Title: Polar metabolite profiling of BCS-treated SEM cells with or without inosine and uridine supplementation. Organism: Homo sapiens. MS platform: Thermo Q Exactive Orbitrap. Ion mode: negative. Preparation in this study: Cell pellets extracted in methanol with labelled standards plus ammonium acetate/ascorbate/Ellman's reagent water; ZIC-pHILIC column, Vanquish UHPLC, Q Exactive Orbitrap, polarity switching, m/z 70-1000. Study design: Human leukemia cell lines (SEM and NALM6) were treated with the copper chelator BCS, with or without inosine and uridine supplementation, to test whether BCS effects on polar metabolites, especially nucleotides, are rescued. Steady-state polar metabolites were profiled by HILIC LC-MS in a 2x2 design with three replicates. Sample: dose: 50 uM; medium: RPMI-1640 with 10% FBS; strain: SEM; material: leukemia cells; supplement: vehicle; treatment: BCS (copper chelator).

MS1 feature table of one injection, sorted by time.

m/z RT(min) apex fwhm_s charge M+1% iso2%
92.026 0.08 2.3e4 11 - - -
136.893 0.08 2.1e4 11 - - -
380.906 0.10 2.7e4 6 - - -
94.984 0.12 3.4e4 19 - - -
192.024 0.12 3.3e4 18 - - -
282.280 0.14 2.7e4 7 - - -
337.906 0.14 2.6e4 15 - - -
173.830 0.14 2.5e4 19 - - -
249.977 0.16 3.3e4 15 - - -
132.931 0.16 3.2e4 29 - - -
249.150 0.16 3.1e4 42 - - -
149.098 0.16 2.6e4 13 - - -
139.010 0.16 2.5e4 12 - - -
269.101 0.18 3.4e4 26 - - -
127.041 0.18 2.3e4 35 - - -
128.037 0.20 4.7e5 13 - - -
163.114 0.20 4.1e5 18 1 12 -
360.888 0.20 2.4e4 93 - - -
338.343 0.20 2.1e4 17 - - -
122.037 0.20 1.9e4 8 - - -
170.029 0.22 2.7e4 50 - - -
295.207 0.22 2.1e4 7 - - -
127.053 0.22 2.1e4 11 - - -
179.011 0.22 1.9e4 11 - - -
132.869 0.24 4.5e5 11 - - -
125.902 0.24 4.6e4 21 - - -
844.952 0.24 2.1e4 20 - - -
200.987 0.24 2.0e4 11 - - -
297.917 0.26 2.6e4 95 - - -
346.872 0.26 2.6e4 13 - - -
944.947 0.26 2.5e4 23 - - -
364.359 0.26 2.4e4 20 - - -
119.036 0.26 2.1e4 37 - - -
197.978 0.26 1.9e4 25 - - -
164.000 0.26 1.9e4 10 - - -
430.973 0.26 1.8e4 14 - - -
105.937 0.28 2.7e4 15 - - -
142.016 0.28 2.6e4 49 - - -
143.917 0.28 2.3e4 24 - - -
141.093 0.28 2.3e4 13 - - -
488.962 0.28 1.7e4 6 - - -
72.009 0.30 2.4e4 7 - - -
148.053 0.30 2.2e4 20 - - -
279.939 0.30 2.1e4 7 - - -
234.150 0.32 2.1e4 6 - - -
283.191 0.32 1.9e4 12 - - -
295.137 0.34 2.0e4 20 - - -
241.145 0.34 1.9e4 17 - - -
155.948 0.34 1.9e4 17 - - -
155.019 0.36 2.4e4 20 - - -
129.021 0.38 4.7e5 8 - - -
94.984 0.38 3.0e4 16 - - -
299.259 0.38 2.4e4 15 - - -
337.312 0.38 2.1e4 11 - - -
201.078 0.38 1.7e4 12 - - -
420.855 0.40 1.8e4 22 - - -
288.975 0.42 2.4e4 20 - - -
333.019 0.42 2.0e4 39 - - -
79.957 0.44 2.2e4 20 - - -
167.059 0.46 2.5e4 32 - - -
127.053 0.46 2.0e4 28 - - -
260.918 0.46 1.9e4 47 - - -
394.938 0.48 3.0e4 17 - - -
136.053 0.48 2.3e4 25 - - -
161.047 0.48 2.2e4 16 - - -
227.093 0.48 2.1e4 14 - - -
124.053 0.48 2.1e4 24 - - -
125.062 0.48 1.7e4 11 - - -
183.104 0.50 2.6e4 41 - - -
139.011 0.50 2.0e4 16 - - -
135.021 0.52 2.5e4 35 - - -
165.032 0.54 2.4e4 35 - - -
275.979 0.54 2.3e4 14 - - -
94.956 0.54 1.9e4 17 - - -
128.037 0.58 4.4e5 10 - - -
309.101 0.58 2.8e4 28 - - -
153.008 0.58 2.1e4 31 - - -
196.904 0.58 2.1e4 6 - - -
894.949 0.58 2.0e4 6 - - -
153.993 0.58 1.9e4 23 - - -
76.970 0.60 3.7e5 72 - - -
766.544 0.60 2.8e4 20 - - -
215.013 0.60 2.6e4 56 - - -
147.021 0.60 2.5e4 76 - - -
169.989 0.60 2.4e4 11 - - -
270.135 0.60 1.8e4 10 - - -
119.977 0.62 2.0e4 12 - - -
299.259 0.62 1.9e4 11 - - -
517.211 0.62 1.7e4 10 - - -
124.005 0.64 4.0e4 17 - - -
111.058 0.64 2.4e4 12 - - -
208.987 0.64 2.3e4 22 - - -
139.011 0.64 2.2e4 19 - - -
215.129 0.64 2.0e4 12 - - -
180.031 0.66 2.6e4 80 - - -
488.962 0.66 2.0e4 11 - - -
102.056 0.66 2.0e4 12 - - -
211.207 0.68 1.8e4 30 - - -
129.021 0.72 4.6e5 13 - - -
396.971 0.72 7.5e4 10 - - -
